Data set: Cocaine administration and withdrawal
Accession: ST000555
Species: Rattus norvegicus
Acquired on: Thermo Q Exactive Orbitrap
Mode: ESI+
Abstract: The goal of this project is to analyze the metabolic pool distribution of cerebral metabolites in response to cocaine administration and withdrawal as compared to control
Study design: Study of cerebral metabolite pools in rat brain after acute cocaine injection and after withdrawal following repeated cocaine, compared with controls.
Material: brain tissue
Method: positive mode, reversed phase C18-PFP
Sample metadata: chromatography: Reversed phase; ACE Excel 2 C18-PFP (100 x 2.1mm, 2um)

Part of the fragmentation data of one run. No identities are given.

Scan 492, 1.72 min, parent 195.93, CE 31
# m/z,intensité (%)
89.07,19
133.18,20
137.24,4
138.15,33
151.10,7
154.08,7
163.99,100
177.07,17
178.07,14
179.05,5

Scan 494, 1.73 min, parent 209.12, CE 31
# m/z,intensité (%)
192.06,100

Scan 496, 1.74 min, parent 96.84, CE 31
# m/z,intensité (%)
69.09,100
79.16,20
97.09,13

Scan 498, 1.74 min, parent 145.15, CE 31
# m/z,intensité (%)
85.15,100
86.18,6
99.17,4
103.11,5
127.07,54

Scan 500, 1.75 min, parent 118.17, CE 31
# m/z,intensité (%)
72.15,100

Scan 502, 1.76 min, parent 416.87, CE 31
# m/z,intensité (%)
146.06,6
192.11,28
198.14,12
209.09,100
237.04,9
249.23,10
332.30,7
373.13,14
386.23,26
398.25,20
399.23,27
400.26,13
407.00,14
407.96,14

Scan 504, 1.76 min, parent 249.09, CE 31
# m/z,intensité (%)
120.04,20
144.06,32
161.06,24
203.06,11
207.07,27
230.99,100

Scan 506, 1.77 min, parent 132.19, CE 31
# m/z,intensité (%)
86.14,100

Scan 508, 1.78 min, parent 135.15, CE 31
# m/z,intensité (%)
89.28,100

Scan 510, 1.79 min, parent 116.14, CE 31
# m/z,intensité (%)
70.11,100
84.15,14

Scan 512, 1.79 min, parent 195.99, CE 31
# m/z,intensité (%)
70.20,5
89.17,17
133.13,18
137.17,10
138.16,34
149.09,14
151.10,6
154.10,31
163.96,100
177.05,15
178.05,74
179.12,13

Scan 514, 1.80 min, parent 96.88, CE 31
# m/z,intensité (%)
59.17,5
69.14,100
79.05,31
82.28,4
97.14,8

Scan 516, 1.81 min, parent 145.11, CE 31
# m/z,intensité (%)
85.12,100
86.19,6
103.16,5
127.06,48

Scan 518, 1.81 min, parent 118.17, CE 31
# m/z,intensité (%)
72.13,100

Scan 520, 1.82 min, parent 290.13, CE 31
# m/z,intensité (%)
272.12,100

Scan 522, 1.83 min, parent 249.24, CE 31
# m/z,intensité (%)
81.11,12
85.08,21
95.13,17
113.15,22
121.12,6
122.12,15
137.11,100
138.13,10
176.18,6
178.18,39
179.16,9
221.30,17
230.12,5
249.18,22

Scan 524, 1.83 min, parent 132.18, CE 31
# m/z,intensité (%)
86.14,100

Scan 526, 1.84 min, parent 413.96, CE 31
# m/z,intensité (%)
137.10,13
200.10,8
224.07,16
242.02,26
259.98,34
277.88,100

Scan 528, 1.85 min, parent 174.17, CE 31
# m/z,intensité (%)
127.21,22
128.17,100

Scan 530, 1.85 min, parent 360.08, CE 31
# m/z,intensité (%)
198.11,100

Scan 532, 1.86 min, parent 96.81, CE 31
# m/z,intensité (%)
69.18,100

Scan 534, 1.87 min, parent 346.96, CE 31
# m/z,intensité (%)
128.19,5
174.13,100

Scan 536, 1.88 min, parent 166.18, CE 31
# m/z,intensité (%)
120.12,100

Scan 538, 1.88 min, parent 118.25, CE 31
# m/z,intensité (%)
72.10,100

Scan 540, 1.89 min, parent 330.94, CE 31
# m/z,intensité (%)
166.10,100

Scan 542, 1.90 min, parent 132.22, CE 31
# m/z,intensité (%)
86.21,100
89.09,6
101.81,5
103.09,26
104.04,77
105.14,6
113.97,8

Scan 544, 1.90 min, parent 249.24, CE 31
# m/z,intensité (%)
81.13,13
85.17,21
95.14,19
113.09,25
121.14,6
122.12,18
137.14,100
138.22,9
176.22,8
178.16,45
179.13,11
204.07,9
221.23,19
249.26,26

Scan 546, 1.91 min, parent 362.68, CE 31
# m/z,intensité (%)
316.20,4
344.14,100
345.23,7

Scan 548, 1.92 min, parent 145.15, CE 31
# m/z,intensité (%)
85.13,100
86.10,7
103.17,5
127.07,49

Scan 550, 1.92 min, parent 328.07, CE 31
# m/z,intensité (%)
310.15,100

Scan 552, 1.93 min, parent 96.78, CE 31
# m/z,intensité (%)
55.19,18
69.12,100
79.12,40
97.04,10

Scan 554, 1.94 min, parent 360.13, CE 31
# m/z,intensité (%)
124.07,4
180.11,4
198.07,100

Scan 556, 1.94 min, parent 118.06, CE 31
# m/z,intensité (%)
72.09,100

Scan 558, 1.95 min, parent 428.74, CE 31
# m/z,intensité (%)
347.66,100

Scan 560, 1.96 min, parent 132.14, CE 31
# m/z,intensité (%)
86.13,100

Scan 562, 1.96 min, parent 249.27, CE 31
# m/z,intensité (%)
81.09,15
85.07,23
95.08,20
109.23,5
113.15,28
121.15,6
122.10,19
137.14,100
138.23,9
176.17,6
178.15,37
179.21,8
221.18,17
249.19,24

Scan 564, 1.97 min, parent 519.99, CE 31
# m/z,intensité (%)
196.08,100
357.97,29

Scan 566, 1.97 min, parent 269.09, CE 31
# m/z,intensité (%)
206.05,13
223.12,27
251.97,100

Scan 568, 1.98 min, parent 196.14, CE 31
# m/z,intensité (%)
89.14,9
121.06,51
133.15,10
138.17,4
140.25,5
164.00,34
168.09,100
169.20,6
177.03,5
181.07,13
196.09,4

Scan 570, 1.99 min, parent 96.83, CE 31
# m/z,intensité (%)
55.07,53
67.15,9
69.19,100
78.97,62
82.15,8

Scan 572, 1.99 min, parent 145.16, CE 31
# m/z,intensité (%)
85.10,100
86.11,6
103.13,5
127.03,51

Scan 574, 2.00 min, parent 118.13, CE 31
# m/z,intensité (%)
72.23,100

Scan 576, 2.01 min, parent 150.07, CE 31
# m/z,intensité (%)
103.11,6
104.15,8
121.06,41
122.20,8
123.23,8
131.07,20
132.32,38
133.04,100

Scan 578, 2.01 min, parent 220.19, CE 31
# m/z,intensité (%)
90.07,39
184.10,25
202.07,100

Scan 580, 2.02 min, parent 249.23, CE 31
# m/z,intensité (%)
81.11,11
85.16,25
95.20,17
109.21,7
113.12,26
121.16,7
122.15,16
137.15,100
138.19,9
176.21,6
178.16,40
179.21,7
221.20,18
249.27,27

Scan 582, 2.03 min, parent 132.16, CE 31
# m/z,intensité (%)
86.11,100

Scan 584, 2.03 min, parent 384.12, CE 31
# m/z,intensité (%)
252.12,100
253.12,5

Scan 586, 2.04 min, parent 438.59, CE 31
# m/z,intensité (%)
196.17,67
223.10,74
276.14,43
337.28,75
354.32,46
379.34,41
409.59,35
410.31,40
419.62,83
420.51,92
421.14,100
426.52,36
428.77,63
429.71,40

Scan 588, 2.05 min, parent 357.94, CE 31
# m/z,intensité (%)
196.14,100
269.03,6
311.21,4
339.15,5
340.11,14

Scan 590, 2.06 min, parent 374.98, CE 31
# m/z,intensité (%)
340.11,68
357.02,25
358.14,100

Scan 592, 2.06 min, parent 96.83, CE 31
# m/z,intensité (%)
55.25,26
68.26,13
69.19,100
79.00,74

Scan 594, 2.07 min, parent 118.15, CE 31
# m/z,intensité (%)
72.11,100

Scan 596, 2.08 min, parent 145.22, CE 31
# m/z,intensité (%)
85.13,100
86.20,6
103.15,4
127.08,47

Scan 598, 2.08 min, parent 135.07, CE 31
# m/z,intensité (%)
89.11,100

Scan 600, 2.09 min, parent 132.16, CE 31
# m/z,intensité (%)
86.09,100

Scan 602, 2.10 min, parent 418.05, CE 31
# m/z,intensité (%)
400.04,100

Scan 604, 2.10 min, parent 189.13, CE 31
# m/z,intensité (%)
132.19,20
143.09,100
170.97,58

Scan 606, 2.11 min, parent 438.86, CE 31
# m/z,intensité (%)
152.17,27
223.16,100
224.21,12

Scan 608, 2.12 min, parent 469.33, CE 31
# m/z,intensité (%)
156.22,6
157.14,67
158.27,5
185.04,100
186.17,6
256.03,9
419.14,8
423.09,5
424.10,7
448.12,5
450.18,7
451.42,46
454.23,9
459.41,6

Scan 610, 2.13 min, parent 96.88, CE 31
# m/z,intensité (%)
55.14,26
68.99,100
79.23,91
80.25,5

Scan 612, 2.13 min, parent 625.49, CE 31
# m/z,intensité (%)
256.16,9
391.25,8
419.17,11
503.41,64
504.36,12
532.26,11
540.22,21
563.91,100
571.97,17
579.63,11
601.73,10
604.82,10
607.56,27
613.46,12

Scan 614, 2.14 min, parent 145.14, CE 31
# m/z,intensité (%)
85.11,100
86.09,7
103.19,5
127.04,50

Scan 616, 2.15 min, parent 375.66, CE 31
# m/z,intensité (%)
156.06,19
157.22,91
185.11,100
207.21,39
235.05,53
242.22,23
252.86,20
280.37,19
334.78,12
336.35,33
340.08,16
357.30,11
358.16,27
364.61,22

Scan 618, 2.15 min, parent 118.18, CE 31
# m/z,intensité (%)
72.16,100

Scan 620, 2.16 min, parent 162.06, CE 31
# m/z,intensité (%)
100.12,22
115.19,34
116.05,26
117.12,25
119.09,22
129.04,22
130.01,40
132.06,29
134.10,28
135.18,20
143.09,58
144.08,100
145.18,88
162.05,63

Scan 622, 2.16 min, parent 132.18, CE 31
# m/z,intensité (%)
86.15,100

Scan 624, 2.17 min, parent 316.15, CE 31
# m/z,intensité (%)
270.16,100
271.13,11

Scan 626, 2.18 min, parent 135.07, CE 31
# m/z,intensité (%)
89.14,100

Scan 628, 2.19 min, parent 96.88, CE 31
# m/z,intensité (%)
55.03,26
69.05,100
79.10,83
97.09,8

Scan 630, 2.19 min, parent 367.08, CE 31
# m/z,intensité (%)
229.15,12
331.16,11
349.14,100

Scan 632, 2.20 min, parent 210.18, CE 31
# m/z,intensité (%)
191.19,23
192.13,100
193.12,37

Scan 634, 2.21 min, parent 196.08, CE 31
# m/z,intensité (%)
137.11,44
154.05,100
164.00,8
179.15,6

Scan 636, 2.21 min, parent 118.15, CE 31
# m/z,intensité (%)
72.14,100

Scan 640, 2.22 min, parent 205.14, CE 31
# m/z,intensité (%)
188.09,100

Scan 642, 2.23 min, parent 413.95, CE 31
# m/z,intensité (%)
188.08,29
191.18,6
192.13,15
193.16,7
205.08,86
210.02,100

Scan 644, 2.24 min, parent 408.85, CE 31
# m/z,intensité (%)
188.12,32
205.07,100

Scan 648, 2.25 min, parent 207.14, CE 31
# m/z,intensité (%)
189.09,100
190.13,13

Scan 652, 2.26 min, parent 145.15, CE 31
# m/z,intensité (%)
85.10,100
86.21,7
103.18,5
118.07,42
127.08,48

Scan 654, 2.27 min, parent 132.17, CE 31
# m/z,intensité (%)
86.22,100

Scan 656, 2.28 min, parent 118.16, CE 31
# m/z,intensité (%)
72.15,100

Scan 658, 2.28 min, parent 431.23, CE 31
# m/z,intensité (%)
157.11,6
203.05,14
317.19,6
335.89,12
340.95,4
344.65,8
349.79,14
358.64,5
401.88,5
413.59,11
414.49,16
419.20,100

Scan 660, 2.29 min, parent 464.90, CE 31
# m/z,intensité (%)
161.17,4
189.10,13
317.36,4
395.50,8
400.27,4
409.22,7
438.02,7
444.15,100
446.44,7
452.70,20
453.32,9
457.15,4

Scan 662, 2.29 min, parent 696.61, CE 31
# m/z,intensité (%)
317.30,15
446.33,19
527.58,15
535.97,30
544.98,99
575.30,21
602.53,36
622.07,40
630.86,47
631.57,33
640.12,56
674.53,36
678.68,40
687.62,100

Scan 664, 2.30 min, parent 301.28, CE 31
# m/z,intensité (%)
101.24,7
145.15,47
159.16,21
160.20,23
201.14,59
202.21,11
203.19,20
218.23,6
220.20,27
229.22,10
230.22,13
242.20,8
244.21,100
245.32,22

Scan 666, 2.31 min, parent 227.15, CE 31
# m/z,intensité (%)
100.21,7
209.19,100

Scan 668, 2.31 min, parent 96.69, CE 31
# m/z,intensité (%)
55.26,95
67.00,7
68.21,8
69.15,100
79.10,64

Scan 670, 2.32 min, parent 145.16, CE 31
# m/z,intensité (%)
85.13,100
86.11,6
103.18,6
127.08,52

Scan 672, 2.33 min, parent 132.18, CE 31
# m/z,intensité (%)
86.25,100

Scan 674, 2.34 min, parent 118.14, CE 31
# m/z,intensité (%)
72.12,100

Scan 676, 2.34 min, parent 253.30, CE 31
# m/z,intensité (%)
225.28,100
226.25,8

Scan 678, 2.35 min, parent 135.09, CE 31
# m/z,intensité (%)
89.16,100
